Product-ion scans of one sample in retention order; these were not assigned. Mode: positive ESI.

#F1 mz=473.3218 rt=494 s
173.036:12 249.070:57 305.133:34 306.138:12 361.194:100 362.202:23 417.263:74 418.263:26 471.330:39 473.324:89

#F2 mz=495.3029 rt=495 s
115.075:6 168.927:6 184.076:5 215.071:5 226.948:5 242.850:6 339.265:5 455.037:7 492.349:6 495.304:100

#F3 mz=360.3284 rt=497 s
80.947:14 117.073:10 147.015:9 182.121:9 193.017:10 225.104:7 236.996:10 341.095:7 358.360:7 360.330:100

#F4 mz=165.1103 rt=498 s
94.047:6 107.060:10 124.088:100 125.075:11 148.089:15

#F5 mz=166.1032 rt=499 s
122.085:5 124.087:100 148.085:6 151.015:4

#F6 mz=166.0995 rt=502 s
78.934:4 81.042:4 124.014:4 124.087:100 125.071:12 148.092:10 166.099:91

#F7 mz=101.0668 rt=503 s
83.086:100

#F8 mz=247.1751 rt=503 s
82.945:9 83.048:9 124.069:17 124.088:100 125.090:10 126.102:9 148.088:9 165.119:10 206.094:9 226.032:10

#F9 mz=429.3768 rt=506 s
87.977:6 90.976:10 95.088:9 131.078:6 132.992:6 158.968:9 226.957:23 229.209:8 427.304:51 429.377:100

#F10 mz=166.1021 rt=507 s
83.061:4 124.089:91 125.077:7 166.099:100

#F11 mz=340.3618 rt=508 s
88.075:9 169.029:6 217.043:7 273.699:6 279.125:6 295.194:8 338.095:8 338.119:16 338.347:15 340.361:100

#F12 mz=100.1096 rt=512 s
83.048:11 83.083:36 100.112:100

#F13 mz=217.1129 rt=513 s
80.946:100 90.976:23 117.071:31 132.052:16 172.033:23 175.094:21 199.070:19

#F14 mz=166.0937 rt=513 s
84.043:7 96.920:3 124.087:73 125.073:7 125.089:6 148.085:7 166.098:100

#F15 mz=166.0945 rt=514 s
124.087:98 125.073:10 125.084:12 148.090:5 166.098:100

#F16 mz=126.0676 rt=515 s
84.042:8 84.052:8 107.057:7 116.975:6 117.980:10 124.088:12 126.066:100

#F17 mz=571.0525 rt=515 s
81.029:14 117.094:13 247.830:11 261.143:11 273.173:11 279.711:10 282.280:14 299.125:9 545.332:9 571.060:100

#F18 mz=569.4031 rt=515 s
81.031:81 117.091:67 185.884:74 271.212:70 286.866:100 294.938:74 300.972:74 362.929:84 404.909:70 498.482:70

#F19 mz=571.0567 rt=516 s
117.092:12 175.137:10 186.125:16 215.148:10 233.175:8 244.164:8 245.176:7 338.126:8 495.252:9 571.057:100

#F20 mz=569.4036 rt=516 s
81.032:72 117.090:61 157.101:53 175.137:100 184.895:56 228.823:61 233.171:49 267.175:88 291.218:49 489.332:50

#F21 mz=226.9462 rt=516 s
90.976:100 117.980:6 120.975:6 125.086:11 147.102:8 158.966:19 169.034:8 185.032:6 200.085:7 209.106:6

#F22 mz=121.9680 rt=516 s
91.962:12 95.040:20 121.965:100

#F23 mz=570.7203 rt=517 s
81.029:4 117.087:7 209.139:5 273.183:5 346.791:6 363.911:4 429.286:4 495.823:4 524.025:4 570.722:100

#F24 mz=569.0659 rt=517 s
81.029:85 186.131:56 195.068:37 215.148:100 244.171:63 245.282:41 295.891:47 401.159:40 477.272:52 565.819:43

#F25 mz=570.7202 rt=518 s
81.030:6 117.091:9 184.889:15 186.112:7 215.144:9 233.172:6 244.167:8 297.276:7 447.298:7 570.720:100

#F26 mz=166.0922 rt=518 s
84.031:4 84.045:9 107.062:7 120.082:5 123.089:5 124.087:100 125.089:7

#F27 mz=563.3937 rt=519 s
81.030:25 186.123:21 215.142:18 226.948:32 282.283:22 310.311:21 560.379:18 560.415:15 560.520:16 561.329:100

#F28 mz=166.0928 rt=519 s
107.061:6 124.087:100 125.075:21 148.088:7

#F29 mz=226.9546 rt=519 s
90.976:100 120.055:7 134.985:8 140.996:9 158.964:53 161.971:12 168.057:10 179.978:14 184.024:9 187.101:8

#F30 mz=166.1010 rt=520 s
83.059:4 85.042:3 123.088:3 124.086:72 125.084:15 148.086:11 149.078:3 166.098:100

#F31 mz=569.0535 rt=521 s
81.030:86 87.043:69 117.089:81 175.145:47 184.892:100 226.953:69 267.852:48 371.233:46 409.705:48 566.577:49

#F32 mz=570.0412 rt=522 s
80.946:30 101.097:44 127.142:38 184.891:66 186.125:44 294.939:36 438.320:33 447.288:38 568.380:44 570.049:100

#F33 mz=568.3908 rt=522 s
184.889:41 186.121:40 226.954:30 244.166:32 273.187:50 282.274:47 291.224:43 310.306:34 505.324:34 565.571:100

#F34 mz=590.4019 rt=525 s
81.030:22 117.091:22 168.044:16 184.892:19 186.129:14 247.829:22 587.549:100 588.404:21 588.556:64 590.401:67

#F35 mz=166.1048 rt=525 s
83.060:14 84.055:5 107.065:7 124.086:100 125.088:16 126.089:5 148.086:5 149.071:8

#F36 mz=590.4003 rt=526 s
117.092:22 175.135:9 186.125:22 215.146:14 247.829:9 286.858:8 587.492:13 587.548:80 588.551:54 590.401:100

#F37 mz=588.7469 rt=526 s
81.030:81 117.091:100 184.887:42 186.132:33 233.176:44 299.124:33 299.141:48 346.792:48 389.245:41 588.746:36

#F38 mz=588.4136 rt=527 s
81.031:40 117.091:50 244.165:34 247.827:46 286.870:44 291.221:40 299.133:100 302.206:35 305.874:35 588.414:43

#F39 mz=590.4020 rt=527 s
81.030:8 117.091:13 186.123:15 215.142:8 233.178:8 244.167:11 587.549:78 588.504:9 588.549:47 590.403:100

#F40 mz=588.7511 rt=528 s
99.081:56 117.090:77 175.132:86 184.891:47 186.126:64 226.950:61 244.167:43 273.194:39 299.147:100 300.140:76

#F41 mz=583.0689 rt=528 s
81.031:28 99.076:32 117.090:82 175.135:30 215.147:54 273.193:49 299.140:100 300.136:26 302.216:44 447.292:28

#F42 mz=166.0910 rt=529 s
107.060:6 124.086:100 125.085:6 148.086:5

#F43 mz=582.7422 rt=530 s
81.027:47 117.090:43 125.142:29 175.134:46 184.894:30 233.178:54 244.166:29 263.251:33 299.138:100 302.208:30

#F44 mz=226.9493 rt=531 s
82.947:8 90.976:100 108.985:9 143.960:7 158.963:40 163.970:8 172.091:9 184.022:7 185.086:13 187.107:6

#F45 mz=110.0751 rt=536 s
82.063:27 83.056:15 97.012:100 106.012:29

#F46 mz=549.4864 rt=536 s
97.066:56 216.924:62 229.147:65 341.108:58 377.177:58 485.327:65 546.351:60 547.284:58 547.359:98 549.492:100

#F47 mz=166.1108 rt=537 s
83.057:6 84.044:5 124.087:100 125.080:12 148.084:7 151.012:6 162.163:4

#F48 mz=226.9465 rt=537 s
90.976:100 133.973:6 158.963:32 161.972:18 180.136:7 184.988:8 185.202:8 186.095:6 202.950:6 203.005:10

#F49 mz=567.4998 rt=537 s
281.295:15 282.280:100 283.283:18 299.306:16 309.329:16 310.311:89 311.258:16 311.319:24 327.337:19 565.568:100

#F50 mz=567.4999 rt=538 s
281.298:15 282.279:79 283.285:18 299.308:19 309.325:13 310.311:78 311.315:16 313.271:8 327.340:15 565.568:100

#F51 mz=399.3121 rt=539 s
91.975:9 120.094:9 123.047:9 184.890:10 271.123:12 284.817:23 397.168:28 397.304:9 397.341:17 399.309:100

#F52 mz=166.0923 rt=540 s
83.058:5 84.044:10 124.087:100 125.074:6 125.091:9 148.087:8

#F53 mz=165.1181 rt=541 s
107.061:13 123.095:5 123.926:4 124.088:100 125.071:10 135.092:5 148.086:7 165.115:45

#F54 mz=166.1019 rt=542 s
84.045:8 124.085:74 125.070:9 125.081:11 148.086:4 166.098:100

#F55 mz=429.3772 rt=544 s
90.978:35 95.010:11 158.961:11 165.094:54 184.895:11 191.104:13 226.921:11 226.950:42 427.243:17 427.301:100

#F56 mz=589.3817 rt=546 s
148.007:5 368.949:5 587.472:4 587.550:100 587.737:5 589.385:15

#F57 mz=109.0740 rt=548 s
88.003:10 93.043:8 109.077:100

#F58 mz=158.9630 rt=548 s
90.977:100 98.071:13 116.086:8

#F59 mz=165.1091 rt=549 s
84.043:7 107.059:14 108.058:5 123.869:4 124.087:100 125.083:4 127.064:5 133.872:4 148.087:21 165.108:32

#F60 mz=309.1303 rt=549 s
80.948:8 102.064:9 133.064:9 241.999:9 242.847:11 254.063:10 266.249:9 269.126:9 270.278:12 309.133:100

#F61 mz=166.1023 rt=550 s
83.056:4 84.047:3 107.058:5 124.056:4 124.086:80 125.078:9 148.087:6 149.082:4 166.099:100

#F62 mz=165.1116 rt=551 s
84.043:11 124.087:100 125.073:11 148.089:12 165.115:39

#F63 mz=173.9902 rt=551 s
134.864:100 148.082:89

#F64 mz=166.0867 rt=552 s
83.059:5 84.040:6 107.057:8 109.078:5 124.052:4 124.087:100 125.086:15 148.089:8

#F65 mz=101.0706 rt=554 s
83.086:8 101.070:100

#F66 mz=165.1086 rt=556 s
83.060:7 124.087:100 125.039:4 148.085:4 165.105:30

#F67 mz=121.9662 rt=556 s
121.080:25 121.966:94 122.071:22 122.096:100

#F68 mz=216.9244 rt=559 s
80.948:55 82.944:17 89.060:16 90.976:100 148.982:17 158.969:21 175.095:19 177.076:11 185.104:17 203.104:14

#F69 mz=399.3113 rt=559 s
147.015:6 184.887:6 233.029:6 252.885:6 284.830:5 397.292:9 397.326:7 397.400:9 397.427:10 399.309:100

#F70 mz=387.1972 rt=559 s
158.965:5 168.040:5 216.926:5 218.916:6 255.119:5 262.297:5 341.190:7 385.213:24 385.259:22 387.201:100

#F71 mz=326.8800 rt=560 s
83.059:6 90.976:100 101.075:7 140.047:6 158.965:68 190.913:8 239.978:7 252.124:6 258.009:7 259.012:10

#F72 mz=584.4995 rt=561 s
195.971:18 226.955:15 252.872:16 266.256:17 283.258:17 331.943:30 399.940:23 582.369:100 582.870:57 584.495:79

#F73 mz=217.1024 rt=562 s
80.947:22 134.060:4 148.086:4 160.097:4 175.110:4 176.120:3 177.106:5 190.033:6 202.138:5 217.106:100

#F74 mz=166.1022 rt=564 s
81.040:5 107.061:10 123.092:5 124.086:100 125.081:16 127.078:4 148.086:7

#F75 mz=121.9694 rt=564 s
121.089:13 121.966:73 122.074:67 122.097:100

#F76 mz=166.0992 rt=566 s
124.087:88 125.072:12 166.099:100

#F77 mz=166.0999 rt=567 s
107.060:3 124.087:67 125.073:4 148.085:5 166.098:100

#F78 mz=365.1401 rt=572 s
90.975:5 111.079:4 158.964:9 170.032:4 226.951:10 238.078:5 241.094:4 363.202:8 363.249:5 365.137:100

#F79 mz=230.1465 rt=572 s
141.091:33 148.088:58 149.076:41 162.015:33 162.992:30 163.987:29 184.885:100 187.107:36 213.124:40 213.150:29

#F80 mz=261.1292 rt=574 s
90.976:12 126.028:15 133.053:7 135.055:6 146.096:6 158.966:14 164.096:5 243.150:6 259.148:6 261.133:100

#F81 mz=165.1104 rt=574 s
83.061:12 84.041:5 107.058:12 122.071:5 124.087:100 124.120:5 125.070:11 148.086:7 165.113:54

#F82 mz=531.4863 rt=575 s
90.978:3 109.099:1 158.964:3 170.036:2 177.116:2 226.952:13 486.970:1 529.235:2 529.350:3 531.487:100

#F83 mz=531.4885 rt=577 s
90.978:14 158.966:8 170.028:3 190.011:3 226.951:33 387.283:3 388.088:4 529.412:4 529.463:4 531.488:100

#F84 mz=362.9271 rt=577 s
90.977:51 158.965:93 171.075:9 226.953:100 227.957:10 275.164:10 328.658:10 361.147:13 361.170:10 361.242:12

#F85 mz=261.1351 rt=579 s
90.977:48 126.026:12 160.086:7 192.877:9 213.984:7 215.072:8 217.166:9 244.118:9 256.982:10 261.132:100

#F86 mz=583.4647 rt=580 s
87.044:35 195.967:74 226.956:52 235.965:52 255.003:37 263.954:38 375.866:33 399.946:42 581.280:77 583.466:100

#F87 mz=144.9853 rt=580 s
121.966:100 131.961:10 144.981:24

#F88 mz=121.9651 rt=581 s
83.060:9 103.959:9 119.010:10 121.966:100

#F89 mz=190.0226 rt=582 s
87.976:53 104.009:100 105.003:68 147.007:11 147.050:14 148.003:21 149.067:13 149.107:13 172.075:25 188.116:16

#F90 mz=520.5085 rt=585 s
90.974:14 226.953:15 252.267:15 256.258:18 264.271:100 265.274:50 282.280:38 503.509:17 517.331:20 520.503:65

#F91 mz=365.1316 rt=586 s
90.976:18 136.053:4 158.964:10 170.031:5 226.951:5 307.144:3 337.202:3 363.179:6 363.295:4 365.136:100

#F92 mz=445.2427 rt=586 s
90.978:17 179.069:8 226.956:9 263.954:8 295.155:7 331.952:8 399.233:11 443.290:14 443.337:69 445.237:100

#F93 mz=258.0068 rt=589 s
87.970:15 90.976:100 104.009:20 105.002:18 122.015:9 124.073:8 147.014:24 150.096:10 190.969:10 256.266:10

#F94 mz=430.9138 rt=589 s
90.976:16 158.964:13 226.923:14 226.952:100 295.898:9 362.937:7 428.304:21 429.229:12 429.281:22 429.304:21

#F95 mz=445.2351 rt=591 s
90.977:21 195.969:15 276.030:12 287.137:12 307.949:15 399.236:15 399.921:11 443.294:25 443.336:67 445.240:100

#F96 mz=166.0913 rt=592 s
84.042:6 108.006:6 123.097:7 124.087:100 125.081:10 148.086:7 151.012:6

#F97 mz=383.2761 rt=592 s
90.977:13 145.094:13 167.115:9 169.056:12 210.058:13 216.929:16 266.076:9 341.194:9 381.133:18 383.275:100

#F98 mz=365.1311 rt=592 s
90.977:95 121.063:14 121.110:10 158.965:100 203.100:14 226.953:80 227.956:27 249.083:13 293.280:11 363.178:15

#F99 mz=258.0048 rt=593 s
90.064:12 90.977:100 104.009:10 105.003:14 147.014:12 148.085:10 190.023:12 190.908:10 191.025:15 256.260:14

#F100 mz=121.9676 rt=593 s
82.065:7 83.061:19 121.966:100

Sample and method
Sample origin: Homo sapiens
Mass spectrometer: impact
Preparation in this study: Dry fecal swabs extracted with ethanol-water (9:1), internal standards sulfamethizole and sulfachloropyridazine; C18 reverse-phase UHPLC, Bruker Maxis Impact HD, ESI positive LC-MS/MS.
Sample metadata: time: day 6; method: C18 reverse phase, ESI positive, Maxis Impact HD; extract: ethanol-water (9:1); clinical group: healthy; material: feces
Title: Malawi Legume Study
